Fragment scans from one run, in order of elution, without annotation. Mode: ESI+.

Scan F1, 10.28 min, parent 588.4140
m/z = 174.0710,203.0919,232.1159,249.0621,331.2083,389.2497,409.2664,447.2930,505.3359,563.3766
height = 100,96,89,64,43,90,50,96,78,62

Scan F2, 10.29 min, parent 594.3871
m/z = 174.0720,203.0912,249.0605,305.0906,365.1455,505.3349,563.3771,590.7376,591.0695,591.4045
height = 29,20,27,18,19,18,18,41,100,49

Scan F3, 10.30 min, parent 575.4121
m/z = 87.0440,108.0859,117.0912,157.1221,175.1338,389.2505,447.2913,505.3341,563.3792,575.4128
height = 58,74,69,58,62,40,61,45,40,100

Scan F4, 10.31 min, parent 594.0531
m/z = 174.0721,203.0930,247.0463,249.0615,307.1028,563.3773,590.4004,590.7360,591.0688,591.4035
height = 12,6,7,11,7,8,26,100,44,14

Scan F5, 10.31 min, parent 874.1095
m/z = 117.0910,175.1324,447.2933,505.3332,563.3769,621.4150,679.4562,737.4964,872.5977,874.1078
height = 4,6,6,5,6,6,4,5,5,100

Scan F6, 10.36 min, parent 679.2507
m/z = 337.1044,338.1047,365.1348,366.1384
height = 43,9,100,26

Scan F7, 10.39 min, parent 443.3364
m/z = 105.0310,179.0678,259.0328,294.0424,315.0985,333.1095,334.8203,389.1672,441.3100,443.3344
height = 4,5,8,4,7,3,3,9,4,100

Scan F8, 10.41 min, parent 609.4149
m/z = 117.0883,203.0928,232.1130,389.2501,409.2706,438.2890,447.2900,505.3335,563.3724,609.4140
height = 3,3,3,4,3,3,7,5,4,100

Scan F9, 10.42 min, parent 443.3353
m/z = 105.0344,177.0258,179.0675,315.0940,333.1048,389.1692,441.3192,443.3336
height = 3,3,5,5,6,8,4,100

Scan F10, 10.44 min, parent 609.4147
m/z = 117.0911,174.0716,203.0926,232.1130,389.2502,409.2670,447.2916,505.3329,563.3760,609.4141
height = 2,4,3,3,4,3,4,3,4,100

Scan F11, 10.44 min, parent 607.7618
m/z = 117.0916,203.0925,232.1122,380.2442,389.2477,409.2645,438.2853,447.2916,505.3337,563.3771
height = 58,53,76,63,79,63,61,100,93,73

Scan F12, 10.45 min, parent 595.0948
m/z = 87.0444,99.0802,108.0861,115.0756,117.0909,137.1069,157.1227,175.1321,389.2517,447.2939
height = 65,46,77,47,100,51,51,80,44,45

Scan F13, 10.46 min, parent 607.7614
m/z = 117.0918,174.0718,203.0922,232.1143,389.2501,409.2691,438.2882,447.2924,505.3318,563.3762
height = 61,54,49,39,71,52,49,100,68,60

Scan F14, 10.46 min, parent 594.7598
m/z = 108.0859,115.0761,117.0911,157.1219,175.1328,233.1754,389.2523,447.2918,505.3343,563.3774
height = 100,69,84,74,94,52,56,57,59,52

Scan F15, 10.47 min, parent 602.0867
m/z = 117.0910,175.1319,380.2474,389.2502,409.2665,438.2855,447.2932,467.3109,505.3335,563.3748
height = 70,42,56,91,73,71,100,66,69,44

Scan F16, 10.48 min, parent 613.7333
m/z = 174.0719,203.0921,232.1124,249.0617,307.1031,365.1454,563.3814,610.0851,610.4194,610.7509
height = 16,21,14,23,15,17,16,58,100,52

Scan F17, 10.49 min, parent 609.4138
m/z = 117.0901,174.0715,232.1141,249.0627,389.2510,438.2899,447.2919,505.3358,563.3755,609.4147
height = 4,4,3,3,5,4,7,4,5,100

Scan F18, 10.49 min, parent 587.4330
m/z = 79.0650,87.0442,99.0807,108.0868,115.0755,117.0908,118.0947,157.1218,175.1327,233.1759
height = 21,30,28,11,37,100,12,36,32,16

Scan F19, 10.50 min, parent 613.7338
m/z = 174.0716,232.1133,249.0620,365.1461,505.3349,563.3780,610.0836,610.4180,610.7507,611.0878
height = 22,12,17,17,17,16,52,100,36,13

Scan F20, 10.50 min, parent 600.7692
m/z = 117.0903,175.1318,380.2462,389.2524,409.2677,438.2862,447.2909,467.3113,505.3346,563.3734
height = 53,42,54,76,49,60,100,43,61,41

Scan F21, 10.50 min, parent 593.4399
m/z = 87.0445,99.0805,108.0856,117.0906,157.1221,175.1329,233.1749,447.2921,505.3351,563.3773
height = 76,48,84,100,73,92,48,75,48,40

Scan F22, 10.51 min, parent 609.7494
m/z = 117.0902,174.0705,203.0930,249.0611,389.2505,409.2675,447.2906,505.3353,563.3749,609.7491
height = 3,3,3,3,6,3,7,6,6,100

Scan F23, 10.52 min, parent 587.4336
m/z = 87.0444,99.0808,108.0858,115.0758,117.0912,157.1227,175.1324,233.1761,234.1771,558.0167
height = 46,47,17,40,100,24,58,22,10,13

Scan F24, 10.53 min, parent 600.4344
m/z = 117.0907,380.2481,389.2509,409.2689,438.2890,438.7917,447.2933,467.3096,505.3343,563.3777
height = 66,56,97,53,66,38,100,64,64,43

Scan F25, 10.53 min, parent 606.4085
m/z = 117.0907,174.0710,175.1329,313.1968,389.2482,409.2661,438.2881,447.2921,505.3354,563.3784
height = 62,50,52,50,76,51,60,100,84,76

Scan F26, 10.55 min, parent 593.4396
m/z = 87.0452,99.0809,108.0861,115.0751,117.0907,157.1216,175.1323,389.2498,447.2951,505.3342
height = 48,61,100,45,79,44,77,48,50,39

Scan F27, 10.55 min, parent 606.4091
m/z = 174.0717,203.0914,232.1140,380.2463,389.2513,409.2658,438.2912,447.2907,505.3346,563.3783
height = 51,57,51,65,99,49,57,94,90,100

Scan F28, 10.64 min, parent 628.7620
m/z = 117.0914,389.2486,409.2678,438.2859,447.2922,467.3090,505.3329,563.3765,621.4208,628.7595
height = 5,7,5,5,7,4,5,5,4,100

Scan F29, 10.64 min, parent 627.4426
m/z = 117.0910,389.2500,409.2671,438.2834,447.2933,467.3084,505.3358,563.3773,621.4180,624.0336
height = 58,48,47,62,80,51,64,53,65,100

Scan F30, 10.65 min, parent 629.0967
m/z = 174.0703,380.2460,389.2488,438.2872,447.2930,505.3321,525.3544,563.3750,621.4196,629.0962
height = 3,3,7,5,7,5,3,5,6,100

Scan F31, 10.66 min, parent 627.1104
m/z = 117.0915,380.2464,389.2508,438.2876,447.2915,467.3103,505.3330,563.3761,621.4197,624.0320
height = 37,46,68,49,100,43,59,52,65,94

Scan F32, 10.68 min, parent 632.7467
m/z = 174.0718,249.0616,365.1450,563.3796,621.4191,628.7648,629.0961,629.4304,629.7643,630.0994
height = 8,7,6,5,5,5,54,100,59,23

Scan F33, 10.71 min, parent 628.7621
m/z = 117.0908,389.2507,409.2657,438.2877,447.2928,467.3100,505.3329,563.3765,621.4187,628.7617
height = 4,6,3,4,7,4,5,6,6,100

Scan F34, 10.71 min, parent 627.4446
m/z = 117.0905,389.2501,409.2665,438.2892,447.2923,467.3081,505.3335,563.3752,621.4193,624.0346
height = 56,81,58,69,100,56,87,74,84,51

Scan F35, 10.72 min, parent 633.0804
m/z = 174.0720,203.0936,249.0628,505.3363,563.3755,621.4190,629.0973,629.4317,629.7644,630.0992
height = 19,15,19,12,13,14,15,100,98,48

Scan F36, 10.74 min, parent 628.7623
m/z = 117.0907,389.2511,409.2657,438.2880,447.2925,467.3105,505.3329,563.3787,621.4181,628.7610
height = 4,5,4,5,8,3,6,5,5,100

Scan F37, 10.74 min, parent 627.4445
m/z = 117.0913,175.1320,389.2505,409.2670,438.2879,447.2927,505.3345,563.3770,621.4162,624.0319
height = 49,43,77,59,53,100,84,71,69,41

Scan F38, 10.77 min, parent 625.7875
m/z = 380.2471,389.2508,409.2668,447.2932,505.3338,563.3762,621.4182,622.0294,623.0320,624.0340
height = 12,20,16,22,20,16,22,58,100,19

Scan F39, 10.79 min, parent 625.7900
m/z = 389.2491,409.2682,438.2894,447.2927,505.3359,563.3762,621.4188,622.0281,623.0319,624.0353
height = 20,14,14,25,18,15,20,60,100,20

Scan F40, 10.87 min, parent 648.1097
m/z = 117.0904,175.1325,337.1047,389.2504,447.2902,467.3103,505.3340,563.3756,621.4156,648.1086
height = 6,6,23,8,9,7,9,7,8,100

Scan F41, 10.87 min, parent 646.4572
m/z = 117.0913,337.1043,389.2510,438.2881,447.2922,467.3109,496.3293,505.3331,563.3789,621.4174
height = 60,80,76,56,100,68,53,70,57,81

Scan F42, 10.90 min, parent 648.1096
m/z = 337.1045,380.2477,389.2505,409.2676,438.2845,447.2936,505.3347,563.3759,621.4203,648.1093
height = 13,5,7,6,5,9,7,7,8,100

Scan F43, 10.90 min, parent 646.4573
m/z = 117.0908,337.1042,380.2433,389.2523,409.2650,438.2879,447.2932,505.3350,563.3765,621.4196
height = 64,45,48,73,50,68,100,70,61,67

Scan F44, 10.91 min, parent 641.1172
m/z = 117.0909,175.1324,389.2500,409.2679,438.2890,447.2919,467.3068,505.3351,563.3738,638.4276
height = 72,52,74,75,67,100,51,100,57,55

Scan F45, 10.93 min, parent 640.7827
m/z = 117.0906,175.1323,380.2458,389.2496,409.2677,438.2881,447.2915,467.3084,505.3357,563.3774
height = 57,55,55,82,58,65,100,53,76,61

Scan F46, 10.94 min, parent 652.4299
m/z = 174.0714,307.1034,337.1036,338.1070,621.4202,648.4483,648.7778,649.1125,649.4460,649.7790
height = 16,11,60,12,13,16,100,99,48,13

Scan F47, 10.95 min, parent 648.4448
m/z = 117.0907,337.1044,389.2508,409.2676,438.2880,447.2938,505.3356,563.3774,621.4172,648.4439
height = 5,5,6,5,6,8,6,7,7,100

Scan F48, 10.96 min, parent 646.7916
m/z = 117.0913,175.1322,389.2501,409.2668,438.2876,447.2927,467.3098,505.3340,563.3774,621.4183
height = 53,44,75,49,59,100,56,77,72,74

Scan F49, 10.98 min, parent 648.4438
m/z = 117.0905,380.2461,389.2509,409.2672,438.2884,447.2919,505.3342,563.3765,621.4198,648.4438
height = 5,4,7,5,6,8,7,7,7,100

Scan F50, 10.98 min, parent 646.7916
m/z = 117.0910,380.2468,389.2504,409.2672,438.2885,447.2919,467.3094,505.3347,563.3765,621.4182
height = 53,49,73,61,67,100,54,85,72,81

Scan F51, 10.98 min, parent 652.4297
m/z = 203.0914,249.0599,307.1043,337.1042,621.4188,648.4420,648.7783,649.1117,649.4454,649.7794
height = 11,10,11,38,11,18,87,100,51,12

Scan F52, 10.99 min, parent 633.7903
m/z = 99.0803,108.0858,115.0743,117.0909,137.1063,157.1225,175.1334,233.1738,447.2927,505.3367
height = 46,100,43,88,46,54,66,41,49,41

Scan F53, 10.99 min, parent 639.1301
m/z = 117.0910,175.1328,380.2462,389.2513,409.2660,438.2883,447.2903,467.3104,496.3289,505.3353
height = 78,49,67,75,69,64,100,63,45,81

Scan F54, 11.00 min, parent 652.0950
m/z = 174.0710,249.0612,337.1032,621.4167,648.1087,648.4440,648.7779,649.1121,649.4480,649.7821
height = 6,5,13,5,7,80,100,64,19,7

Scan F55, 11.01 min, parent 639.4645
m/z = 117.0912,380.2462,389.2509,409.2684,438.2876,447.2925,467.3084,505.3336,563.3761,621.4185
height = 65,63,71,70,75,100,71,69,46,42

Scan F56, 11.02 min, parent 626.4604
m/z = 87.0436,99.0802,117.0917,175.1312,541.0099,623.0307,624.0339
height = 5,5,9,8,11,100,28

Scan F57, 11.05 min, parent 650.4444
m/z = 337.1045,648.1095,648.4439,648.7784
height = 7,91,100,56

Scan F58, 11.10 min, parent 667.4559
m/z = 117.0923,380.2484,389.2509,438.2903,447.2923,467.3075,505.3335,563.3816,621.4213,667.4571
height = 6,5,7,9,7,7,6,7,8,100

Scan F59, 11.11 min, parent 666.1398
m/z = 175.1329,380.2450,389.2519,409.2646,438.2863,447.2907,467.8094,505.3367,563.3746,621.4160
height = 58,66,89,67,62,96,55,82,83,100

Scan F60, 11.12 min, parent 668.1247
m/z = 389.2505,409.2665,438.2874,447.2932,467.3077,496.3305,505.3347,563.3768,621.4180,668.1249
height = 13,10,11,16,13,8,12,13,8,100

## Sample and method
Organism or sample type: Homo sapiens
Mass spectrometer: maXis
Preparation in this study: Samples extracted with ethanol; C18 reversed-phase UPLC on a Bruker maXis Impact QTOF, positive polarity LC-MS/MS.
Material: oral cavity swab
Method: C18 RP-UPLC maXis Impact positive mode
Clinical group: healthy late preterm infant
